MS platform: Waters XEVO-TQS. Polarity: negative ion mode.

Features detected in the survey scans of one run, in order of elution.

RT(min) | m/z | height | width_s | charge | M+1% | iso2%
8.12 | 322.710 | 1.7e7 | 16 | - | - | -
8.12 | 476.373 | 1.7e7 | 12 | - | - | -
8.12 | 258.102 | 1.6e7 | 27 | - | - | -
8.12 | 236.844 | 1.4e7 | 16 | - | - | -
8.12 | 236.587 | 1.2e7 | 37 | - | - | -
8.12 | 236.972 | 1.2e7 | 10 | - | - | -
8.12 | 237.036 | 1.0e7 | 39 | - | - | -
8.16 | 136.883 | 3.0e7 | 63 | - | - | -
8.16 | 136.947 | 3.0e7 | 29 | - | - | -
8.16 | 137.139 | 2.8e7 | 37 | - | - | -
8.16 | 253.940 | 2.0e7 | 49 | - | - | -
8.16 | 137.204 | 1.9e7 | 65 | - | - | -
8.16 | 258.167 | 1.6e7 | 10 | - | - | -
8.16 | 137.268 | 1.4e7 | 24 | - | - | -
8.22 | 180.813 | 2.7e7 | 84 | - | - | -
8.22 | 181.069 | 2.6e7 | 77 | - | - | -
8.22 | 180.621 | 2.6e7 | 77 | - | - | -
8.22 | 178.380 | 2.4e7 | 80 | - | - | -
8.22 | 181.133 | 2.2e7 | 84 | - | - | -
8.22 | 181.261 | 1.7e7 | 73 | - | - | -
8.22 | 247.601 | 1.6e7 | 84 | - | - | -
8.22 | 178.316 | 1.5e7 | 77 | - | - | -
8.26 | 475.989 | 3.0e7 | 14 | - | - | -
8.26 | 180.685 | 2.7e7 | 90 | - | - | -
8.26 | 180.941 | 2.7e7 | 86 | - | - | -
8.26 | 476.053 | 2.6e7 | 12 | - | - | -
8.26 | 179.276 | 2.3e7 | 75 | - | - | -
8.26 | 476.181 | 2.3e7 | 14 | - | - | -
8.26 | 476.117 | 2.3e7 | 14 | - | - | -
8.26 | 476.437 | 2.2e7 | 12 | - | - | -
8.26 | 476.309 | 2.2e7 | 12 | - | - | -
8.26 | 476.565 | 2.1e7 | 10 | - | - | -
8.26 | 474.709 | 2.0e7 | 12 | - | - | -
8.26 | 476.501 | 1.7e7 | 12 | - | - | -
8.26 | 476.629 | 1.6e7 | 12 | - | - | -
8.26 | 476.757 | 1.6e7 | 10 | - | - | -
8.26 | 476.821 | 1.4e7 | 10 | - | - | -
8.29 | 180.557 | 2.4e7 | 71 | - | - | -
8.29 | 181.197 | 2.1e7 | 86 | - | - | -
8.29 | 247.921 | 1.6e7 | 71 | - | - | -
8.29 | 247.409 | 1.3e7 | 33 | - | - | -
8.29 | 157.312 | 1.1e7 | 18 | - | - | -
8.33 | 136.691 | 3.1e7 | 27 | - | - | -
8.33 | 158.080 | 3.0e7 | 88 | - | - | -
8.33 | 132.337 | 2.9e7 | 27 | - | - | -
8.33 | 157.504 | 2.8e7 | 77 | - | - | -
8.33 | 158.144 | 2.7e7 | 77 | - | - | -
8.33 | 156.223 | 2.7e7 | 82 | - | - | -
8.33 | 224.677 | 2.6e7 | 71 | - | - | -
8.33 | 137.075 | 2.6e7 | 12 | - | - | -
8.33 | 224.613 | 2.6e7 | 45 | - | - | -
8.33 | 224.741 | 2.6e7 | 69 | - | - | -
8.33 | 224.805 | 2.5e7 | 71 | - | - | -
8.33 | 224.997 | 2.3e7 | 67 | - | - | -
8.33 | 158.208 | 2.3e7 | 86 | - | - | -
8.33 | 224.549 | 2.3e7 | 43 | - | - | -
8.33 | 133.297 | 2.3e7 | 27 | - | - | -
8.33 | 135.346 | 2.2e7 | 75 | - | - | -
8.33 | 225.125 | 2.2e7 | 53 | - | - | -
8.33 | 224.933 | 2.1e7 | 65 | - | - | -
8.33 | 225.061 | 2.0e7 | 73 | - | - | -
8.33 | 227.046 | 1.8e7 | 55 | - | - | -
8.33 | 226.982 | 1.8e7 | 59 | - | - | -
8.33 | 226.534 | 1.7e7 | 65 | - | - | -
8.33 | 226.406 | 1.5e7 | 43 | - | - | -
8.33 | 224.357 | 1.4e7 | 24 | - | - | -
8.33 | 227.175 | 1.4e7 | 8 | - | - | -
8.33 | 225.254 | 1.1e7 | 10 | - | - | -
8.33 | 156.351 | 8.8e6 | 16 | - | - | -
8.36 | 155.390 | 2.7e7 | 82 | - | - | -
8.36 | 157.440 | 2.5e7 | 67 | - | - | -
8.39 | 180.877 | 2.7e7 | 80 | - | - | -
8.39 | 180.749 | 2.6e7 | 84 | - | - | -
8.39 | 180.493 | 1.9e7 | 84 | - | - | -
8.39 | 247.665 | 1.7e7 | 92 | - | - | -
8.39 | 247.729 | 1.5e7 | 86 | - | - | -
8.39 | 247.345 | 1.2e7 | 55 | - | - | -
8.39 | 159.745 | 1.1e7 | 45 | - | - | -
8.43 | 179.212 | 3.1e7 | 112 | - | - | -
8.43 | 247.473 | 1.6e7 | 71 | - | - | -
8.46 | 460.047 | 2.8e7 | 24 | - | - | -
8.46 | 460.367 | 2.7e7 | 12 | - | - | -
8.46 | 460.303 | 2.7e7 | 22 | - | - | -
8.46 | 460.111 | 2.6e7 | 14 | - | - | -
8.46 | 460.175 | 2.6e7 | 16 | - | - | -
8.46 | 460.239 | 2.6e7 | 14 | - | - | -
8.46 | 460.559 | 2.5e7 | 8 | - | - | -
8.46 | 460.495 | 2.3e7 | 14 | - | - | -
8.46 | 460.431 | 2.3e7 | 16 | - | - | -
8.46 | 460.623 | 1.8e7 | 8 | - | - | -
8.46 | 802.429 | 1.4e7 | 41 | - | - | -
8.46 | 212.703 | 1.3e7 | 69 | - | - | -
8.46 | 802.365 | 1.3e7 | 49 | - | - | -
8.46 | 802.173 | 1.2e7 | 33 | - | - | -
8.46 | 802.237 | 1.2e7 | 33 | - | - | -
8.50 | 821.122 | 2.0e7 | 12 | - | - | -
8.50 | 157.376 | 1.9e7 | 84 | - | - | -
8.50 | 156.287 | 1.7e7 | 82 | - | - | -
8.50 | 802.301 | 1.4e7 | 37 | - | - | -
8.50 | 159.681 | 1.3e7 | 71 | - | - | -
8.50 | 802.109 | 1.1e7 | 37 | - | - | -
8.53 | 226.790 | 2.5e7 | 61 | - | - | -
8.53 | 224.869 | 2.4e7 | 71 | - | - | -
8.53 | 226.726 | 2.0e7 | 35 | - | - | -
8.53 | 226.662 | 1.9e7 | 65 | - | - | -
8.53 | 226.854 | 1.9e7 | 67 | - | - | -
8.53 | 224.485 | 1.8e7 | 67 | - | - | -
8.53 | 226.598 | 1.8e7 | 67 | - | - | -
8.53 | 310.480 | 1.6e7 | 20 | - | - | -
8.53 | 247.537 | 1.5e7 | 84 | - | - | -
8.53 | 248.177 | 1.3e7 | 57 | - | - | -
8.53 | 180.365 | 1.3e7 | 92 | - | - | -
8.53 | 160.065 | 1.2e7 | 31 | - | - | -
8.56 | 458.702 | 2.5e7 | 14 | - | - | -
8.56 | 458.638 | 2.3e7 | 14 | - | - | -
8.56 | 181.005 | 2.3e7 | 77 | - | - | -
8.56 | 224.421 | 1.8e7 | 59 | - | - | -
8.56 | 248.049 | 1.7e7 | 73 | - | - | -
8.56 | 762.418 | 1.5e7 | 43 | - | - | -
8.56 | 225.189 | 1.5e7 | 69 | - | - | -
8.56 | 762.802 | 1.4e7 | 31 | - | - | -
8.56 | 802.493 | 1.4e7 | 18 | - | - | -
8.56 | 159.617 | 1.1e7 | 29 | - | - | -
8.56 | 159.553 | 1.1e7 | 35 | - | - | -
8.60 | 180.429 | 1.8e7 | 82 | - | - | -
8.60 | 762.546 | 1.5e7 | 35 | - | - | -
8.60 | 155.326 | 1.4e7 | 82 | - | - | -
8.60 | 762.738 | 1.4e7 | 29 | - | - | -
8.60 | 802.557 | 1.3e7 | 22 | - | - | -
8.60 | 159.873 | 1.3e7 | 75 | - | - | -
8.60 | 160.001 | 1.2e7 | 67 | - | - | -
8.63 | 762.866 | 1.6e7 | 22 | - | - | -
8.63 | 158.272 | 1.5e7 | 80 | - | - | -
8.67 | 762.674 | 1.6e7 | 41 | - | - | -
8.67 | 761.970 | 1.4e7 | 20 | - | - | -
8.67 | 802.621 | 1.2e7 | 29 | - | - | -
8.70 | 212.959 | 1.4e7 | 90 | - | - | -
8.70 | 763.442 | 1.1e7 | 16 | - | - | -
8.70 | 850.251 | 1.0e7 | 16 | - | - | -
8.73 | 213.151 | 1.6e7 | 86 | - | - | -
8.73 | 212.767 | 1.5e7 | 82 | - | - | -
8.73 | 850.315 | 1.2e7 | 16 | - | - | -
8.73 | 802.045 | 1.1e7 | 12 | - | - | -
8.77 | 212.895 | 1.6e7 | 104 | - | - | -
8.77 | 169.543 | 1.5e7 | 67 | - | - | -
8.77 | 212.831 | 1.5e7 | 86 | - | - | -
8.77 | 790.394 | 1.2e7 | 10 | - | - | -
8.80 | 771.700 | 2.9e7 | 8 | - | - | -
8.80 | 771.956 | 2.9e7 | 10 | - | - | -
8.80 | 770.996 | 2.9e7 | 10 | - | - | -
8.80 | 771.636 | 2.7e7 | 14 | - | - | -
8.80 | 771.828 | 2.7e7 | 14 | - | - | -
8.80 | 772.277 | 2.6e7 | 12 | - | - | -
8.80 | 772.213 | 2.4e7 | 14 | - | - | -
8.80 | 770.932 | 2.4e7 | 12 | - | - | -
8.80 | 772.469 | 2.1e7 | 8 | - | - | -
8.80 | 212.639 | 1.2e7 | 102 | - | - | -
8.84 | 771.764 | 2.9e7 | 16 | - | - | -
8.84 | 771.892 | 2.8e7 | 8 | - | - | -
8.84 | 772.084 | 2.7e7 | 16 | - | - | -
8.84 | 772.148 | 2.6e7 | 12 | - | - | -
8.84 | 772.021 | 2.6e7 | 14 | - | - | -
8.84 | 772.405 | 2.2e7 | 8 | - | - | -
8.84 | 297.930 | 1.7e7 | 37 | - | - | -
8.84 | 297.994 | 1.6e7 | 39 | - | - | -
8.84 | 772.853 | 1.3e7 | 16 | - | - | -
8.84 | 341.406 | 1.2e7 | 31 | - | - | -
8.87 | 312.913 | 1.9e7 | 45 | - | - | -
8.87 | 247.857 | 1.8e7 | 73 | - | - | -
8.87 | 247.793 | 1.8e7 | 77 | - | - | -
8.87 | 297.866 | 1.7e7 | 43 | - | - | -
8.87 | 327.640 | 1.4e7 | 22 | - | - | -
8.90 | 169.479 | 2.7e7 | 71 | - | - | -
8.90 | 312.849 | 1.9e7 | 53 | - | - | -
8.90 | 213.087 | 1.6e7 | 65 | - | - | -
8.90 | 247.985 | 1.5e7 | 71 | - | - | -
8.90 | 410.107 | 1.1e7 | 14 | - | - | -
8.90 | 341.534 | 1.0e7 | 14 | - | - | -
8.90 | 249.906 | 9.1e6 | 14 | - | - | -
8.94 | 340.574 | 2.6e7 | 47 | - | - | -
8.94 | 135.410 | 2.6e7 | 47 | - | - | -
8.94 | 338.589 | 2.5e7 | 31 | - | - | -
8.94 | 296.585 | 2.4e7 | 49 | - | - | -
8.94 | 313.105 | 1.8e7 | 49 | - | - | -
8.94 | 61.379 | 1.6e7 | 33 | - | - | -
8.94 | 313.553 | 1.5e7 | 29 | - | - | -
8.94 | 324.374 | 9.7e6 | 14 | - | - | -
8.94 | 338.525 | 8.6e6 | 8 | - | - | -
8.94 | 313.617 | 8.6e6 | 14 | - | - | -
8.97 | 62.339 | 2.8e7 | 47 | - | - | -
8.97 | 312.785 | 2.2e7 | 53 | - | - | -
8.97 | 298.250 | 1.4e7 | 31 | - | - | -
8.97 | 298.314 | 1.3e7 | 33 | - | - | -
8.97 | 227.110 | 1.1e7 | 16 | - | - | -
8.97 | 409.851 | 8.6e6 | 10 | - | - | -
9.01 | 340.126 | 3.0e7 | 45 | - | - | -
9.01 | 340.446 | 2.8e7 | 41 | - | - | -
9.01 | 312.721 | 2.3e7 | 47 | - | - | -
9.01 | 327.448 | 2.2e7 | 45 | - | - | -
9.01 | 327.384 | 2.0e7 | 45 | - | - | -
